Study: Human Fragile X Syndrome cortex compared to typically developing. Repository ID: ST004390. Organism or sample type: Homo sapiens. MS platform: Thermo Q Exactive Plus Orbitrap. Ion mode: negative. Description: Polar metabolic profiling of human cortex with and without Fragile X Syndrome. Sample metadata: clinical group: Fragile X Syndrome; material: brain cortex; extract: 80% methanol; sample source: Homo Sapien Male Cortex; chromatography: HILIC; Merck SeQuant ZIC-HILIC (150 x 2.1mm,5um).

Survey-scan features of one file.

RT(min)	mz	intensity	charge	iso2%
8.32	125.017	2.5e5	-	-
8.32	234.008	1.3e5	-	-
8.32	126.055	9.2e4	-	-
8.32	171.048	9.0e4	-	-
8.32	314.088	5.9e4	-	-
8.32	291.131	5.8e4	-	-
8.32	309.109	5.4e4	-	-
8.32	296.025	5.4e4	-	-
8.32	171.066	5.3e4	-	-
8.32	399.095	4.9e4	-	-
8.32	188.140	4.8e4	-	-
8.32	336.105	4.5e4	-	-
8.32	368.158	4.3e4	1	-
8.32	239.016	3.9e4	-	-
8.32	110.999	3.7e4	-	-
8.32	231.062	3.5e4	-	-
8.32	265.019	3.3e4	-	-
8.33	487.179	1.1e5	-	-
8.33	457.168	3.7e4	-	-
8.33	451.165	3.5e4	-	-
8.33	430.110	3.3e4	-	-
8.35	277.059	2.6e5	1	5
8.35	101.071	2.5e5	-	-
8.35	125.035	2.1e5	-	-
8.35	129.091	2.1e5	-	-
8.35	82.028	1.3e5	-	-
8.35	100.075	9.9e4	-	-
8.35	444.170	9.2e4	1	13
8.35	161.056	7.2e4	-	-
8.35	108.019	5.2e4	-	-
8.35	107.024	4.2e4	-	-
8.35	96.984	2.8e4	-	-
8.37	365.135	1.5e5	1	-
8.37	84.044	1.1e5	-	-
8.37	145.004	9.6e4	-	-
8.37	189.053	9.0e4	-	-
8.37	377.002	8.9e4	-	-
8.37	285.073	7.3e4	-	-
8.37	89.026	6.1e4	-	-
8.37	459.170	5.5e4	1	-
8.37	381.110	5.4e4	-	-
8.37	189.131	5.3e4	-	-
8.37	335.095	4.4e4	-	-
8.37	250.039	4.2e4	-	-
8.37	259.130	4.1e4	-	-
8.37	329.087	3.5e4	-	-
8.37	276.019	3.5e4	-	-
8.37	436.113	3.3e4	-	-
8.37	198.954	3.2e4	-	-
8.37	488.182	2.8e4	-	-
8.37	423.116	4.6e4	1	-
8.37	445.110	3.2e4	-	-
8.37	424.056	2.9e4	-	-
8.39	99.044	3.1e5	-	-
8.39	292.059	2.9e5	1	4
8.39	236.067	1.4e5	1	-
8.39	273.000	7.2e4	-	-
8.39	313.071	7.2e4	-	-
8.39	106.980	6.8e4	-	-
8.39	162.957	6.8e4	-	-
8.39	213.078	6.7e4	-	-
8.39	261.073	6.7e4	-	-
8.39	249.055	5.9e4	-	-
8.39	316.034	5.8e4	-	-
8.39	321.130	5.4e4	-	-
8.39	123.901	4.8e4	-	-
8.39	293.034	2.9e4	-	-
8.40	362.078	1.4e5	-	-
8.40	490.150	5.6e4	1	-
8.40	379.093	4.2e4	-	-
8.40	353.097	2.8e4	-	-
8.42	124.011	1.9e5	-	-
8.42	126.010	1.5e5	-	-
8.42	165.018	1.4e5	-	-
8.42	395.100	9.9e4	1	-
8.42	168.014	8.9e4	-	-
8.42	423.095	8.3e4	1	-
8.42	340.560	5.2e4	-	-
8.42	123.961	4.6e4	-	-
8.42	164.115	4.1e4	-	-
8.42	419.044	4.0e4	-	-
8.42	299.097	3.5e4	-	-
8.42	348.062	3.5e4	-	-
8.42	308.032	3.4e4	-	-
8.42	422.099	2.9e4	-	-
8.42	356.976	1.6e5	1	-
8.42	684.134	3.5e4	-	-
8.42	394.104	2.9e4	-	-
8.44	204.051	2.6e5	-	-
8.44	101.023	2.2e5	-	-
8.44	175.013	1.8e5	-	-
8.44	182.045	1.7e5	-	-
8.44	156.066	1.3e5	-	-
8.44	80.964	8.7e4	-	-
8.44	174.997	8.5e4	-	-
8.44	417.061	6.6e4	1	16
8.44	438.115	6.0e4	1	17
8.44	127.075	5.8e4	-	-
8.44	371.083	5.4e4	-	-
8.44	243.062	5.4e4	-	-
8.44	95.024	4.8e4	-	-
8.44	355.980	4.7e4	-	-
8.44	81.952	4.6e4	-	-
8.44	335.053	4.1e4	-	-
8.44	251.018	3.9e4	-	-
8.44	272.008	3.4e4	-	-
8.44	630.122	3.4e4	-	-
8.44	396.019	3.4e4	-	-
8.44	357.027	3.2e4	-	-
8.44	543.017	3.0e4	-	-
8.44	470.061	1.8e5	1	-
8.44	374.054	4.0e4	-	-
8.46	113.023	2.3e5	-	-
8.46	162.048	2.2e5	-	-
8.46	375.038	1.5e5	1	-
8.46	131.034	1.2e5	-	-
8.46	101.060	1.1e5	-	-
8.46	378.073	8.6e4	-	-
8.46	88.011	7.8e4	-	-
8.46	349.058	7.4e4	1	-
8.46	418.001	6.6e4	-	-
8.46	213.186	6.6e4	-	-
8.46	352.061	6.5e4	-	-
8.46	225.061	6.1e4	-	-
8.46	185.041	5.2e4	-	-
8.46	505.107	4.0e4	-	-
8.46	138.055	3.9e4	-	-
8.46	117.055	3.8e4	-	-
8.46	398.002	3.6e4	-	-
8.46	328.128	3.2e4	-	-
8.46	112.076	3.1e4	-	-
8.47	364.089	1.9e5	1	-
8.47	286.978	6.1e4	-	-
8.49	253.002	2.2e5	-	-
8.49	125.006	2.2e5	-	-
8.49	234.991	1.2e5	-	-
8.49	185.081	9.9e4	-	-
8.49	74.992	8.2e4	-	-
8.49	189.003	7.8e4	-	-
8.49	89.020	7.4e4	-	-
8.49	521.034	7.0e4	1	22
8.49	411.984	5.0e4	-	-
8.49	323.029	4.8e4	-	-
8.49	145.086	4.6e4	-	-
8.49	367.052	4.1e4	-	-
8.49	283.256	3.8e4	-	-
8.49	273.042	3.6e4	-	-
8.49	199.097	3.2e4	-	-
8.49	345.063	3.4e4	-	-
8.51	124.002	1.9e5	-	-
8.51	124.002	1.5e5	-	-
8.51	322.022	1.3e5	-	-
8.51	396.006	1.2e5	-	-
8.51	499.052	9.8e4	1	21
8.51	149.986	7.0e4	-	-
8.51	148.043	5.7e4	-	-
8.51	123.991	4.5e4	-	-
8.51	119.034	4.2e4	-	-
8.51	93.035	3.7e4	-	-
8.51	365.036	3.6e4	-	-
8.51	102.018	3.5e4	-	-
8.51	314.085	3.0e4	-	-
8.52	624.067	3.5e4	1	26
8.52	373.039	3.0e4	-	-
8.52	436.024	3.0e4	-	-
8.53	174.948	1.3e5	-	-
8.53	201.021	1.2e5	-	-
8.53	437.020	1.2e5	1	-
8.53	125.003	1.2e5	-	-
8.53	185.117	5.7e4	-	-
8.53	374.041	5.4e4	-	-
8.53	209.030	4.0e4	-	-
8.53	163.999	3.0e4	-	-
8.56	278.999	1.6e5	-	-
8.56	664.118	5.0e4	-	-
8.56	225.904	4.6e4	-	-
8.56	110.999	3.9e4	-	-
8.56	558.134	2.9e4	-	-
8.58	278.002	5.5e4	-	-
8.58	296.942	5.3e4	-	-
8.58	152.534	5.1e4	-	-
8.58	312.937	4.9e4	-	-
8.58	321.014	4.7e4	-	-
8.58	483.106	3.2e4	-	-
8.61	173.964	2.4e5	-	-
8.61	90.008	1.0e5	-	-
8.61	344.060	7.4e4	-	-
8.61	372.055	4.6e4	1	-
8.61	468.119	3.0e4	-	-
8.61	578.090	2.9e4	-	-
8.61	390.081	8.4e4	-	-
8.63	293.043	1.1e5	-	-
8.63	201.059	6.9e4	-	-
8.63	96.008	4.9e4	-	-
8.63	145.987	3.1e4	-	-
8.63	240.045	3.0e4	-	-
8.63	486.047	3.0e4	-	-
8.65	225.099	2.7e5	-	-
8.65	71.012	2.4e5	-	-
8.65	146.037	2.0e5	-	-
